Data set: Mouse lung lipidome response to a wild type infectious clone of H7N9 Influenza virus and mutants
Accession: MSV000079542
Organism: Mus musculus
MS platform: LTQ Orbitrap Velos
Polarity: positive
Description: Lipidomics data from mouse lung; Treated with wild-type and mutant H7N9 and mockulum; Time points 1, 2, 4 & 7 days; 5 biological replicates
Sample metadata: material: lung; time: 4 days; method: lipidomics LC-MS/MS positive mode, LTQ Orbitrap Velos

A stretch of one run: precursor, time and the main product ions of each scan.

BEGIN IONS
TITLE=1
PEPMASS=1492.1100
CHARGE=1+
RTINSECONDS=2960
707.6814 4
708.6329 4
709.6490 4
732.5988 63
733.5948 95
734.5668 49
746.6434 10
747.6713 12
748.6018 7
758.6173 59
759.6088 100
760.6093 75
772.6261 9
773.5808 17
774.6785 9
783.6503 3
784.6016 3
785.5730 5
786.6705 4
916.6904 7
917.5311 6
942.7655 5
943.7784 4
1126.3344 3
1433.1785 16
END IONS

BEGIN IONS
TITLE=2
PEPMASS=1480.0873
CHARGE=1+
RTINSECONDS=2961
732.5853 50
746.6844 11
747.5996 9
748.5740 100
762.5544 10
915.7284 3
1421.1722 12
END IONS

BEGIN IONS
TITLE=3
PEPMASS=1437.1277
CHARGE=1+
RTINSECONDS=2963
705.6355 10
706.6324 86
707.6018 75
720.7010 10
721.6731 11
732.6072 83
733.6027 100
734.6350 14
746.6708 11
747.6185 15
889.7979 5
890.7166 5
915.6681 11
916.6289 26
917.6484 18
1379.9886 10
END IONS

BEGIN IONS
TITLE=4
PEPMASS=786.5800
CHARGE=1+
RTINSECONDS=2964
120.9657 6
124.9993 9
164.0076 4
184.0725 100
185.0762 38
186.0769 37
187.0804 7
645.4830 4
END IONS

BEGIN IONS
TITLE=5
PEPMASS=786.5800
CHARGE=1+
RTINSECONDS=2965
183.9906 78
184.9804 31
185.9833 30
186.9584 8
645.5592 84
663.5198 6
727.5378 6
743.4697 100
END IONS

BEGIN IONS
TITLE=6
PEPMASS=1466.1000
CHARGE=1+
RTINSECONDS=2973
732.5844 60
733.5743 100
734.5520 55
746.6665 9
747.6134 15
748.5781 8
916.7163 6
917.7230 5
1407.2273 5
END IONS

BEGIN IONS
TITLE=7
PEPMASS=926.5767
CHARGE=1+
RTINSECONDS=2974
525.4305 14
542.5256 11
602.6046 15
623.5824 17
645.6437 17
672.2981 28
686.6150 13
688.9146 20
700.2463 16
723.6818 11
725.5140 25
741.9362 28
743.7693 21
752.3523 14
796.9784 14
802.0286 11
802.9396 12
803.6375 20
808.6062 13
829.0355 12
838.7385 12
843.1404 34
852.6300 16
866.6162 22
867.6515 19
897.7726 17
908.7299 100
918.8865 18
END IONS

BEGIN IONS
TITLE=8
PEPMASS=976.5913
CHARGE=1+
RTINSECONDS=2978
283.0853 19
302.2639 32
346.1548 17
366.2752 14
392.2440 26
487.5474 19
622.4332 14
650.5386 17
672.5605 18
706.6162 20
744.6960 23
762.4552 17
763.5270 18
782.6406 31
797.5416 18
814.7682 25
835.5693 16
836.6132 21
841.1082 38
852.5244 14
856.4419 14
883.6019 27
890.5870 16
895.7035 14
916.5703 37
917.6251 36
918.5416 19
958.7354 100
END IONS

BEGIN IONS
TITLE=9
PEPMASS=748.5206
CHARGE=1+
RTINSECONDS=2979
184.0658 18
361.3244 25
388.2759 100
389.1473 4
607.5562 4
688.5778 6
689.5585 5
730.5828 22
END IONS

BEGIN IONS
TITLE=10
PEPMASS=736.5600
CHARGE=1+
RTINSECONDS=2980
124.9992 4
184.0723 100
185.0760 36
186.0767 35
187.0799 9
END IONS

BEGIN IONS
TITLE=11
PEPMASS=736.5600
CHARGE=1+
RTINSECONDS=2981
184.0199 100
185.0142 40
186.0045 45
186.9757 12
718.5627 6
END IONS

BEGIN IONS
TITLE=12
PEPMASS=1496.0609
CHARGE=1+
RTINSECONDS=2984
732.6664 48
733.9011 17
734.6959 31
735.9014 7
737.5734 12
746.6737 40
747.5957 11
748.5900 43
749.7936 6
761.7434 11
762.7175 30
763.7176 39
764.5294 100
765.1963 16
778.6982 26
782.5797 16
789.7532 7
879.8640 6
1000.6194 10
1105.3840 8
1129.8359 35
1130.5839 14
1136.3999 11
1340.1584 7
1367.9833 11
1436.1952 9
1437.3022 27
1478.1000 10
END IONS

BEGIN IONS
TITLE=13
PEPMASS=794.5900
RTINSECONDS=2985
183.9759 36
184.9070 6
577.6040 4
611.5164 6
625.6182 9
650.5505 6
651.5332 31
652.6195 21
653.5872 100
671.5977 4
735.6038 11
736.5746 4
751.5549 3
776.5374 22
END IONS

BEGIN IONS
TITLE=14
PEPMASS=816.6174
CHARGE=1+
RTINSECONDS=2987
184.0524 8
631.6503 27
675.6112 100
758.6273 40
798.7086 5
END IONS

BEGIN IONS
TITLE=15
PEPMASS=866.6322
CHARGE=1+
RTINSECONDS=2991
184.0203 18
478.5049 3
583.9818 4
609.9679 3
650.5641 6
653.7283 5
655.6461 3
680.5944 4
681.6837 100
682.4871 4
683.6737 6
725.6908 40
738.8301 4
755.4043 3
769.6266 3
778.3367 5
781.7711 7
782.6636 3
806.7124 18
807.6674 21
808.7184 22
830.6453 5
848.5570 34
END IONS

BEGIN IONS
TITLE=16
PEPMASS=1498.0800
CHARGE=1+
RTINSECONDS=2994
494.4538 4
716.7335 4
732.6782 33
733.6489 7
734.6946 4
740.6422 13
746.7550 10
749.6202 9
750.6429 6
758.6360 19
759.6753 7
765.6334 8
766.6779 100
780.7623 17
782.7949 3
791.7584 3
792.6354 4
857.5730 11
900.0071 5
915.7906 10
1118.8745 4
1129.9697 5
1131.4175 8
1133.8641 3
1255.1108 3
1368.7959 3
1439.1310 8
1466.5609 3
END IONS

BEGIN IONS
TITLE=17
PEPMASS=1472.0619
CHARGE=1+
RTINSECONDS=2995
688.6423 14
689.5074 11
698.6416 11
706.2426 17
706.8937 16
713.6467 10
714.6672 52
732.6997 18
734.6390 12
737.2275 13
740.6874 100
748.6718 11
758.7278 56
766.5925 29
772.5375 26
781.8660 11
782.7737 30
808.8304 14
814.5525 11
844.0870 21
897.5656 24
941.8113 10
992.9905 16
1059.7843 15
1220.0739 17
1300.0844 11
1395.0856 12
1454.2296 46
END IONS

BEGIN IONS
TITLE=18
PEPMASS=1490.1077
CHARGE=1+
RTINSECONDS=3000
732.5964 93
733.6094 95
746.6259 14
747.6265 13
758.6217 100
759.6055 99
760.4088 3
772.6534 15
773.6582 17
915.6685 5
916.6379 7
941.7433 4
942.7557 6
1432.1594 10
END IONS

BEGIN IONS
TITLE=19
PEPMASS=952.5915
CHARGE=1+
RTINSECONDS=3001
392.3509 29
425.4326 24
478.3685 43
510.3462 23
561.5236 35
568.5377 24
610.7494 34
628.9725 26
655.6978 47
663.5293 26
665.7031 29
688.8931 30
716.5526 22
723.6306 28
734.6031 100
738.4944 25
749.9626 24
758.6576 100
806.5459 43
810.8922 38
850.3054 23
891.2229 33
893.0873 36
893.7122 69
900.4751 24
934.7938 97
935.4818 71
943.2399 42
END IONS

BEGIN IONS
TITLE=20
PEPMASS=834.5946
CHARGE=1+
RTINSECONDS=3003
183.9927 100
184.9605 5
649.5637 21
773.6985 4
774.5807 11
775.6162 4
816.6306 5
END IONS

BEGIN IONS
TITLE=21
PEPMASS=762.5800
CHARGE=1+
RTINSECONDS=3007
120.9657 14
124.9993 8
164.0075 10
184.0724 100
185.0761 35
186.0768 36
187.0803 8
313.2726 5
621.4818 7
END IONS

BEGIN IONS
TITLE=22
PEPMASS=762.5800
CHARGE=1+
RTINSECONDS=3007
184.0450 44
185.0374 17
186.0352 17
187.0079 4
621.5548 97
639.6030 6
719.5067 100
720.2277 4
END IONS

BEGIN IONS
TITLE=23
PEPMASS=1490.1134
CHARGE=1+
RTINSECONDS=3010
732.5901 90
746.6364 14
758.6031 100
772.6219 15
915.6367 5
941.6749 5
1431.1312 6
END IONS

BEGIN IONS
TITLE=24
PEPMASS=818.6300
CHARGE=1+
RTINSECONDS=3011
183.9772 34
631.5841 5
633.6019 61
649.6489 4
675.5740 4
676.6223 7
677.6719 67
690.6057 3
747.6808 11
758.7808 5
759.6350 16
760.6428 100
780.6194 5
800.5275 25
801.5487 6
END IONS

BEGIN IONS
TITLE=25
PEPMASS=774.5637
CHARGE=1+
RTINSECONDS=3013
183.9952 100
387.3132 22
388.2685 58
590.5668 8
591.5969 8
633.6438 7
714.5742 40
715.5737 28
756.6213 93
757.6161 4
END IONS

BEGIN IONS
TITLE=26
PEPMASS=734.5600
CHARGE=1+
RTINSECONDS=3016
183.9996 100
184.9849 25
186.0403 12
END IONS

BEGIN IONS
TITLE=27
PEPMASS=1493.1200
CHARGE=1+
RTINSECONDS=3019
732.5873 34
733.6119 81
734.6113 91
735.6316 40
746.6492 3
747.6418 13
748.6246 14
749.6567 6
758.6118 45
759.6404 100
760.6234 95
761.6301 38
772.7078 8
773.6312 12
774.6415 13
775.7262 5
916.6672 5
917.7324 8
918.7396 4
942.7212 4
943.7041 6
944.7070 3
1434.1549 12
END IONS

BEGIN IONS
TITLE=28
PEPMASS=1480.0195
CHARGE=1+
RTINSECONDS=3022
706.5747 6
720.6879 47
721.6509 85
722.7008 49
732.6709 14
734.7567 6
735.7698 14
736.8146 8
740.6575 4
746.8254 9
747.6868 5
748.7216 25
758.7315 58
759.6338 100
760.5992 59
761.2122 3
772.7176 7
773.7294 18
774.6686 14
788.7963 4
807.7064 3
915.8870 3
942.6787 5
943.8412 4
1420.2006 5
1421.2123 19
1462.1272 6
END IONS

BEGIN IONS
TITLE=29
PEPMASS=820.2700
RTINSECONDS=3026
183.9956 100
281.0187 29
281.9487 10
283.0768 17
355.1122 12
356.0695 11
357.0205 10
371.1422 14
372.1603 13
429.1121 21
430.1433 14
431.1970 30
445.2372 10
446.1611 14
447.2430 13
503.0921 32
504.0950 41
505.0982 73
637.4285 20
678.7273 16
679.6427 15
742.2725 15
743.2644 59
757.1689 39
760.5673 14
761.4974 51
801.5759 13
802.6876 26
END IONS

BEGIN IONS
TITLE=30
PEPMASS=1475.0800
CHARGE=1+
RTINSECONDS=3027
716.7538 8
717.7095 46
731.7682 7
758.7023 69
759.7424 4
772.6827 4
900.7214 3
941.8329 100
END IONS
